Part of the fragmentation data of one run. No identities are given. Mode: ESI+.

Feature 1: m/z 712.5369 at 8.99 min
major [above 30% of base peak]: [135.121, 168.005, 187.994, 197.968, 226.949, 265.965, 304.968, 360.210, 429.257, 623.455, 642.750, 653.450, 657.773, 682.429, 688.453, 692.134, 693.690, 693.953, 696.197, 709.532, 710.492, 710.997]

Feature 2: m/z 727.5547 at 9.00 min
major [above 30% of base peak]: [261.142, 311.190, 339.190, 401.232, 536.536, 648.801, 685.447, 698.493, 702.159, 702.456, 702.808, 705.530, 712.463, 723.540, 723.587, 724.512, 724.568, 724.949, 725.141, 725.220, 725.472, 725.528]

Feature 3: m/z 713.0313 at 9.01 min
major [above 30% of base peak]: [226.951, 304.969, 459.277, 645.451, 647.487, 687.791, 693.695, 695.462, 710.483, 711.510]
moderate [10-30%]: [197.985, 255.212, 265.966, 387.735, 417.226, 432.298, 692.188, 693.936, 696.464, 697.456, 699.442, 709.947]

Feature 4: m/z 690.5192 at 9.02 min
major [above 30% of base peak]: [222.207, 265.959, 405.220, 409.325, 525.652, 543.398, 573.456, 585.697, 656.442, 657.165, 661.204, 671.698, 686.924, 687.493, 687.951, 688.122, 688.469, 690.525]
moderate [10-30%]: [255.241, 487.968, 672.083, 673.703]

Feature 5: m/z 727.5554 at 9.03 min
major [above 30% of base peak]: [129.988, 158.963, 226.951, 415.205, 445.253, 475.309, 480.503, 648.441, 659.467, 660.474, 661.477, 685.430, 686.434, 691.962, 693.953, 706.112, 715.702, 723.509, 723.566, 725.550, 725.590, 725.672]

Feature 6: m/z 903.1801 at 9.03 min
major [above 30% of base peak]: [362.928, 498.900, 899.624, 900.603, 900.647, 900.668, 901.620]
moderate [10-30%]: [158.962, 226.953, 392.078, 430.916, 585.451, 702.849, 770.508, 788.234, 820.777, 831.609, 842.962, 856.270, 857.560, 878.331, 900.621]

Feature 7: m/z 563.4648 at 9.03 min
major [above 30% of base peak]: [117.145, 120.990, 131.081, 158.964, 168.111, 174.957, 205.181, 226.951, 263.161, 267.927, 269.247, 278.047, 279.159, 294.105, 323.135, 505.979, 506.355, 529.387, 539.141, 560.398, 560.514, 561.502]

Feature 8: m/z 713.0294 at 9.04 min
major [above 30% of base peak]: [144.143, 173.164, 226.948, 226.998, 252.873, 265.966, 294.939, 402.227, 429.270, 549.324, 555.826, 647.449, 678.221, 683.443, 684.477, 687.815, 694.208, 696.909, 709.526, 710.480, 710.984, 711.505]

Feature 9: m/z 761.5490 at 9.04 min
major [above 30% of base peak]: [727.505, 728.008]
moderate [10-30%]: [158.968, 265.953, 726.484, 726.999, 728.507, 729.028, 757.578, 758.571, 759.518, 759.553, 761.546]
minor [below 10%]: [216.926, 226.954, 703.508, 732.951, 734.783, 737.945, 743.579, 757.525, 758.456]

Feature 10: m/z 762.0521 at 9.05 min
major [above 30% of base peak]: [727.505, 728.006, 728.511]
moderate [10-30%]: [226.948, 483.271, 726.993, 729.005, 741.152, 758.503, 758.559, 758.612, 759.538, 760.545]
minor [below 10%]: [316.375, 463.303, 699.816, 702.473, 736.138, 741.251, 741.453, 743.498, 759.641]

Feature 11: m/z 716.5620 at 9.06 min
major [above 30% of base peak]: [185.141, 226.950, 243.172, 301.228, 369.264, 429.276, 635.172, 647.569, 672.434, 680.430, 691.452, 712.490, 712.984, 713.500, 713.996, 714.509, 714.544, 714.976]
moderate [10-30%]: [353.056, 403.257, 491.321, 713.746]

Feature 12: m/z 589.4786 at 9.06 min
major [above 30% of base peak]: [105.090, 150.064, 217.076, 262.851, 278.219, 281.079, 289.198, 291.210, 292.206, 305.185, 317.203, 331.218, 395.068, 454.243, 502.389, 523.257, 528.295, 569.586, 585.908, 587.426, 587.490, 587.534]

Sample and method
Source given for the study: LapTop
Instrument: maXis
Study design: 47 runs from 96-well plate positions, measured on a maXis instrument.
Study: LapTop v2
MassIVE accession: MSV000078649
